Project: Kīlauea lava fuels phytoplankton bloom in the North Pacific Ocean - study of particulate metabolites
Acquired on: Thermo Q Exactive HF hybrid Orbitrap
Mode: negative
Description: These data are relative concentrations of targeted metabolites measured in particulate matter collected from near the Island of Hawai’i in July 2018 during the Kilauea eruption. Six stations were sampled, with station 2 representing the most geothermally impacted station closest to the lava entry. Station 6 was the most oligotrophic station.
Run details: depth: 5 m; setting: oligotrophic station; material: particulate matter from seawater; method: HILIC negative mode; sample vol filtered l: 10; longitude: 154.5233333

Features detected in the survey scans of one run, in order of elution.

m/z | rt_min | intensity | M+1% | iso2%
243.0988 | 10.96 | 1.4e5 | - | -
496.9940 | 10.96 | 1.4e5 | - | -
227.7477 | 10.96 | 1.2e5 | - | -
327.4860 | 10.96 | 1.2e5 | - | -
74.9390 | 10.98 | 3.2e5 | - | -
135.0289 | 10.98 | 3.0e5 | - | -
258.7643 | 10.98 | 2.6e5 | - | -
329.4831 | 10.98 | 2.4e5 | - | -
130.5039 | 10.98 | 2.3e5 | - | -
462.9901 | 10.98 | 2.0e5 | - | -
500.3224 | 10.98 | 1.9e5 | - | -
108.9187 | 10.98 | 1.8e5 | - | -
784.3381 | 10.98 | 1.5e5 | - | -
515.9931 | 10.98 | 1.4e5 | - | -
356.9834 | 10.98 | 1.4e5 | - | -
260.7611 | 10.98 | 1.3e5 | - | -
132.4918 | 10.98 | 1.1e5 | - | -
623.9973 | 10.98 | 1.1e5 | - | -
641.6642 | 10.98 | 1.0e5 | - | -
128.7831 | 10.98 | 8.4e4 | - | -
130.5116 | 10.98 | 6.5e4 | - | -
238.7926 | 10.98 | 6.3e4 | - | -
498.9912 | 10.99 | 2.2e5 | - | -
695.3343 | 10.99 | 2.2e5 | - | -
128.5156 | 11.01 | 2.1e5 | - | -
174.0765 | 11.02 | 9.0e4 | - | -
99.9247 | 11.02 | 7.3e4 | - | -
172.9104 | 11.04 | 3.0e5 | - | -
176.8361 | 11.04 | 2.0e5 | - | -
248.0535 | 11.04 | 8.4e4 | - | -
196.0646 | 11.04 | 6.7e4 | - | -
169.8333 | 11.05 | 2.3e5 | - | -
184.8936 | 11.05 | 2.1e5 | - | -
197.8076 | 11.05 | 1.9e5 | - | -
135.8939 | 11.05 | 1.8e5 | - | -
167.8360 | 11.05 | 1.5e5 | - | -
195.8106 | 11.05 | 1.3e5 | - | -
226.9070 | 11.05 | 1.2e5 | - | -
162.8384 | 11.05 | 1.0e5 | - | -
61.1129 | 11.05 | 9.6e4 | - | -
154.0614 | 11.05 | 6.1e4 | - | -
198.9084 | 11.05 | 4.6e4 | - | -
170.8326 | 11.07 | 1.9e5 | - | -
110.9334 | 11.07 | 1.8e5 | - | -
168.8356 | 11.07 | 1.3e5 | - | -
172.8298 | 11.07 | 9.8e4 | - | -
115.0026 | 11.07 | 8.9e4 | - | -
122.9510 | 11.08 | 2.0e5 | - | -
95.9566 | 11.08 | 1.3e5 | - | -
88.0392 | 11.08 | 8.9e4 | - | -
91.0580 | 11.08 | 8.9e4 | - | -
155.0584 | 11.10 | 3.0e5 | - | -
114.9352 | 11.10 | 1.3e5 | - | -
84.0079 | 11.10 | 8.5e4 | - | -
114.9007 | 11.10 | 6.7e4 | - | -
135.0059 | 11.10 | 6.5e4 | - | -
71.0126 | 11.10 | 5.6e4 | - | -
130.8965 | 11.10 | 3.2e4 | - | -
151.9505 | 11.11 | 2.3e5 | - | -
196.9110 | 11.11 | 6.2e4 | - | -
225.9190 | 11.11 | 3.9e4 | - | -
60.9828 | 11.13 | 3.1e5 | - | -
184.0069 | 11.13 | 1.7e5 | - | -
168.9245 | 11.13 | 1.4e5 | - | -
180.9421 | 11.13 | 9.1e4 | - | -
148.9490 | 11.13 | 7.2e4 | - | -
76.9638 | 11.13 | 4.0e4 | - | -
173.9658 | 11.13 | 4.0e4 | - | -
103.0389 | 11.13 | 2.9e4 | - | -
93.9596 | 11.14 | 3.5e5 | - | -
166.9273 | 11.14 | 2.8e5 | - | -
79.9562 | 11.14 | 2.0e5 | - | -
142.9164 | 11.14 | 1.9e5 | - | -
95.9750 | 11.14 | 1.5e5 | - | -
292.0728 | 11.14 | 1.1e5 | - | -
222.9699 | 11.14 | 4.2e4 | - | -
61.1145 | 11.16 | 2.0e5 | - | -
210.9381 | 11.16 | 1.6e5 | - | -
152.9259 | 11.16 | 1.1e5 | - | -
242.0800 | 11.16 | 1.1e5 | - | -
180.8124 | 11.16 | 1.1e5 | - | -
227.7486 | 11.16 | 7.5e4 | - | -
226.9157 | 11.16 | 6.9e4 | - | -
61.0086 | 11.16 | 5.6e4 | - | -
270.0662 | 11.16 | 4.8e4 | - | -
194.9227 | 11.16 | 4.0e4 | - | -
247.9660 | 11.16 | 3.3e4 | - | -
178.8147 | 11.17 | 2.5e5 | - | -
224.9185 | 11.17 | 1.1e5 | - | -
171.0058 | 11.17 | 7.7e4 | - | -
239.1068 | 11.17 | 4.1e4 | - | -
61.0005 | 11.19 | 3.1e5 | - | -
230.9549 | 11.19 | 3.6e4 | - | -
211.9389 | 11.21 | 6.9e4 | - | -
97.9721 | 11.21 | 5.8e4 | - | -
170.9366 | 11.22 | 9.0e4 | - | -
76.9968 | 11.22 | 6.3e4 | - | -
206.1629 | 11.22 | 4.4e4 | - | -
114.9352 | 11.24 | 2.0e5 | - | -
209.9417 | 11.24 | 9.0e4 | - | -
